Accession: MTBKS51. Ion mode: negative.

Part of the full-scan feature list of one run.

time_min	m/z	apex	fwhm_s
7.37	137.008	4.9e1	64
8.96	530.083	2.1e2	8
11.45	265.145	1.4e2	37
12.46	311.165	5.7e1	14
12.57	311.170	6.4e1	7
12.68	311.167	6.3e1	9
12.79	311.164	6.1e1	6
13.05	311.166	6.5e1	5
13.20	486.281	4.9e1	6
13.46	170.833	5.5e1	32
13.49	485.278	1.5e2	52
13.61	486.281	5.9e1	19
13.88	100.931	7.9e1	26
14.27	170.833	4.8e1	24
14.38	325.185	5.5e1	23
14.51	325.179	5.7e1	7
14.55	134.894	6.5e1	42
14.60	655.423	8.6e1	5
14.63	655.413	8.8e1	9
14.67	325.185	5.9e1	12
15.13	325.184	7.6e1	29
15.14	199.851	8.7e1	16
15.14	136.892	4.9e1	53
15.22	293.179	5.7e1	20
15.23	395.257	8.2e1	8
15.26	199.855	7.5e1	3
15.28	405.268	5.9e1	21
15.28	125.928	5.9e1	14
15.32	116.924	3.8e2	106
15.32	325.184	7.1e1	28
15.32	485.285	5.0e1	10
15.36	216.852	5.3e1	9
15.43	293.179	7.0e1	15
15.44	125.929	6.3e1	26
15.52	144.923	5.4e1	60
15.56	200.855	9.2e1	27
15.56	117.926	9.1e1	87
15.58	199.852	9.3e1	46
15.64	293.183	6.1e1	6
15.78	293.177	5.4e1	4
15.80	325.184	5.5e1	14
15.85	355.158	5.3e1	7
15.93	405.265	1.1e2	39
15.94	467.315	2.2e2	7
15.97	468.320	7.8e1	7
16.00	293.177	5.4e1	20
16.14	572.423	5.6e1	3
16.19	101.932	5.2e1	28
16.21	481.327	5.6e1	7
16.26	683.502	2.3e2	15
16.27	293.180	5.5e1	4
16.30	405.264	1.1e2	3
16.31	741.424	5.8e1	4
16.32	572.429	2.5e2	11
16.32	234.818	4.9e1	9
16.35	293.180	5.1e1	3
16.41	405.263	1.3e2	6
16.42	199.853	5.8e1	5
16.43	423.323	7.5e1	5
16.44	495.310	2.5e2	5
16.44	293.176	5.0e1	5
16.47	613.455	7.0e1	9
16.53	523.345	8.5e1	6
16.57	495.321	5.4e1	4
16.58	451.316	1.0e3	3
16.60	683.497	6.2e1	10
16.63	713.470	4.9e1	5
16.68	713.477	4.8e1	6
16.70	200.859	9.4e1	5
16.78	915.598	5.7e1	4
16.84	293.181	6.5e1	5
16.85	465.331	5.5e1	6
16.89	451.319	1.1e2	7
16.90	218.825	4.9e1	9
16.90	437.339	5.8e2	4
16.98	791.494	1.6e2	4
17.00	234.818	5.0e1	5
17.03	495.345	1.4e2	5
17.03	242.176	5.1e1	5
17.04	117.924	5.8e1	65
17.05	465.329	2.0e3	5
17.05	585.358	4.8e1	3
17.06	200.856	1.4e2	126
17.06	697.508	7.3e1	8
17.06	113.926	5.0e1	64
17.06	699.490	8.2e1	5
17.06	218.822	5.5e1	4
17.06	452.408	4.9e1	3
17.07	234.821	7.7e1	14
17.08	479.315	2.7e2	4
17.08	144.923	6.4e1	35
17.08	218.826	6.0e1	10
17.13	199.851	1.0e2	11
17.16	485.280	5.2e1	16
17.17	481.329	4.9e2	6
17.17	482.332	1.9e2	4
17.18	453.366	5.2e1	3
17.19	451.352	6.6e2	4
17.21	135.895	5.2e1	20
17.23	669.519	2.4e2	7
17.25	479.346	1.7e2	3
17.25	112.984	1.5e2	103
17.27	480.357	4.8e1	3
17.28	113.926	5.0e1	16
17.30	135.893	4.7e1	6
17.31	406.272	5.2e1	9
17.33	136.891	1.5e2	49
17.37	697.511	8.5e1	7
17.37	234.821	7.8e1	13
17.39	699.498	6.0e1	15
17.41	406.275	5.4e1	4
17.45	199.850	8.7e1	33
17.45	465.331	8.2e1	4
17.45	467.321	7.5e1	9
17.50	485.283	5.8e1	22
17.51	695.539	4.8e1	11
17.52	134.892	3.5e2	53
17.52	234.817	8.0e1	12
17.52	113.926	4.7e1	9
17.53	144.923	5.1e1	10
17.54	465.357	1.7e2	3
17.57	669.485	2.4e2	5
17.60	100.931	2.7e2	160
17.60	132.868	8.0e1	9
17.60	123.904	7.0e1	4
17.60	117.922	4.8e1	7
17.61	114.937	7.8e1	3
17.61	223.800	7.2e1	5
17.61	125.901	6.7e1	5
17.61	225.799	5.1e1	5
17.61	685.515	6.2e1	6
17.61	214.835	6.0e1	3
17.63	405.266	2.9e2	55
17.63	465.334	5.8e1	6
17.70	697.480	4.2e2	5
17.70	719.460	5.2e1	7
17.72	200.856	7.6e1	6
17.76	144.924	6.0e1	14
17.76	613.417	5.5e1	5
17.77	683.497	4.8e1	4
17.79	132.869	5.9e1	4
17.79	113.927	4.9e1	9
17.82	110.941	5.3e2	2
17.82	102.910	4.6e2	2
17.82	148.900	2.9e2	2
17.82	114.939	2.7e2	2
17.83	178.863	6.5e2	2
17.83	182.859	5.5e2	2
17.83	138.868	3.8e2	2
17.83	324.760	2.4e2	3
17.83	140.868	1.7e2	3
17.83	174.828	3.6e2	2
17.83	135.904	5.7e1	2
17.84	170.832	3.8e2	4
17.84	172.830	3.5e2	3
17.84	168.836	2.5e2	4
17.84	115.920	1.2e2	3
17.85	207.834	5.9e1	4
17.86	125.873	1.8e2	8
17.86	127.871	1.3e2	8
17.86	177.844	5.3e1	4
17.87	164.834	4.0e2	3
17.87	158.846	1.4e2	3
17.87	166.834	1.0e2	3
17.87	198.813	8.6e1	2
17.88	201.802	2.9e2	2
17.88	134.893	2.4e2	3
17.88	241.794	1.8e2	3
17.88	193.818	1.6e2	2
17.88	297.733	7.1e1	2
17.88	163.846	5.1e1	6
17.89	141.868	8.0e1	4
17.89	206.828	6.7e1	7
17.89	314.735	5.6e1	4
17.90	179.842	5.8e1	3
17.90	358.718	5.3e1	6
17.91	126.881	9.2e1	7
17.91	128.879	5.7e1	9
17.92	287.793	6.4e1	3
17.93	112.984	5.1e1	3
17.96	180.898	8.3e1	10
17.97	262.856	9.0e1	7
17.98	615.689	5.2e1	3
17.99	173.870	9.5e1	19
17.99	570.705	8.6e1	14
17.99	218.868	7.8e1	11
18.00	136.910	7.0e1	9
18.00	352.851	6.4e1	13
18.00	102.948	1.4e2	22
18.00	146.938	1.1e2	15
18.01	217.861	9.3e1	17
18.02	190.927	1.3e2	15
18.03	263.866	1.2e2	15
18.05	525.711	4.7e1	7
18.06	307.856	1.1e2	9
18.06	137.008	5.5e1	17
18.10	307.853	8.8e1	9
18.25	173.870	4.9e1	15
18.30	190.928	6.2e1	12
18.76	137.008	5.4e1	42
